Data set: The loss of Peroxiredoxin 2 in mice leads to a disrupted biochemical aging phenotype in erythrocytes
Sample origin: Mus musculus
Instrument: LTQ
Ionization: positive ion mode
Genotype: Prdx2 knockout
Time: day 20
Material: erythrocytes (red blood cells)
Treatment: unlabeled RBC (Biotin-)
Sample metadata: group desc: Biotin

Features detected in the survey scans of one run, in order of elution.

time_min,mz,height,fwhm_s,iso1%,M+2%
4.59,468.0,1.7e4,2,45,-
4.59,535.8,1.6e4,4,-,-
4.59,331.2,1.6e4,2,-,-
4.59,574.2,1.5e4,2,-,-
4.59,494.9,1.4e4,3,-,-
4.59,405.4,1.3e4,2,-,-
4.59,481.4,1.3e4,2,-,-
4.59,327.2,1.2e4,4,-,-
4.59,447.1,1.1e4,7,-,-
4.59,567.4,1.1e4,2,-,-
4.60,389.1,8.2e4,2,-,-
4.60,411.4,7.3e4,10,-,-
4.60,391.1,5.5e4,2,31,-
4.60,388.2,5.3e4,2,-,-
4.60,536.3,3.7e4,3,40,-
4.60,373.3,2.7e4,2,-,-
4.60,286.1,2.7e4,12,-,-
4.60,372.3,2.4e4,2,-,-
4.60,576.3,2.2e4,2,-,-
4.60,580.0,1.7e4,4,-,-
4.60,578.2,1.3e4,2,-,-
4.60,810.1,1.2e4,7,-,-
4.60,461.6,1.1e4,2,-,-
4.60,446.4,1.1e4,5,-,-
4.60,584.0,3.6e4,2,-,-
4.60,408.2,1.9e4,3,-,-
4.60,374.2,1.6e4,4,-,-
4.60,371.3,1.2e4,3,-,-
4.61,284.2,4.3e4,2,-,-
4.61,306.1,1.7e4,8,-,-
4.61,591.4,1.3e4,4,-,-
4.61,567.0,1.2e4,3,-,-
4.61,836.1,1.1e4,6,-,-
4.62,411.0,5.4e4,2,-,-
4.62,312.2,1.7e4,4,-,-
4.62,598.3,1.3e4,3,-,-
4.62,586.7,1.3e4,2,-,-
4.62,319.2,1.3e4,4,-,-
4.62,575.4,1.2e4,3,-,-
4.62,338.2,2.9e4,3,-,-
4.62,595.3,2.1e4,3,-,-
4.62,413.1,2.0e4,13,-,-
4.62,607.1,1.6e4,3,-,-
4.62,596.2,1.6e4,3,-,-
4.62,361.3,1.3e4,6,-,-
4.62,590.7,1.3e4,2,-,-
4.62,724.3,1.2e4,2,73,-
4.62,427.9,1.1e4,4,-,-
4.63,269.2,9.2e4,2,-,-
4.63,337.2,5.2e4,2,-,-
4.63,329.3,4.5e4,2,-,-
4.63,313.1,4.4e4,2,-,-
4.63,730.0,2.4e4,2,25,-
4.63,408.7,2.2e4,4,-,-
4.63,606.1,1.6e4,3,-,-
4.63,416.3,1.2e4,4,-,-
4.64,267.2,3.5e4,5,-,-
4.64,322.3,2.3e4,4,-,-
4.64,335.2,2.3e4,3,-,-
4.64,599.9,2.0e4,2,-,-
4.64,345.2,1.7e4,3,-,-
4.64,618.3,1.5e4,2,-,-
4.64,275.2,1.2e4,15,-,-
4.64,612.3,1.2e4,4,48,-
4.64,512.1,1.1e4,6,-,-
4.64,207.0,4.7e4,25,-,-
4.64,261.1,4.0e4,3,-,-
4.64,813.1,1.9e4,8,34,-
4.64,629.4,1.7e4,2,-,-
4.64,266.1,1.7e4,2,-,-
4.64,340.2,1.4e4,5,-,-
4.64,357.2,1.4e4,9,-,-
4.64,320.3,1.3e4,2,-,-
4.64,804.8,1.2e4,4,-,-
4.64,404.2,1.1e4,3,-,-
4.65,628.0,3.3e4,3,-,-
4.65,146.2,1.7e4,7,-,-
4.65,805.8,1.6e4,3,-,-
4.65,296.1,1.5e4,7,-,-
4.66,639.0,4.2e4,2,-,-
4.66,409.2,2.5e4,5,-,-
4.66,433.4,1.5e4,2,-,-
4.66,650.0,3.7e4,2,48,-
4.66,250.1,1.4e4,13,-,-
4.66,642.7,1.3e4,3,-,-
4.67,174.2,5.1e4,72,-,-
4.67,810.5,2.8e4,2,-,-
4.67,412.5,2.3e4,5,-,-
4.67,637.3,1.9e4,1,-,-
4.67,524.9,1.1e4,5,-,-
4.67,353.3,1.1e4,11,-,-
4.68,241.0,5.7e4,2,-,-
4.68,661.1,4.2e4,2,27,-
4.68,532.5,3.2e4,2,-,-
4.68,648.2,2.3e4,2,33,-
4.68,523.3,2.0e4,3,-,-
4.68,253.2,1.9e4,9,-,-
4.68,826.4,1.5e4,4,-,-
4.68,663.6,1.3e4,4,-,-
4.68,646.6,1.2e4,5,-,-
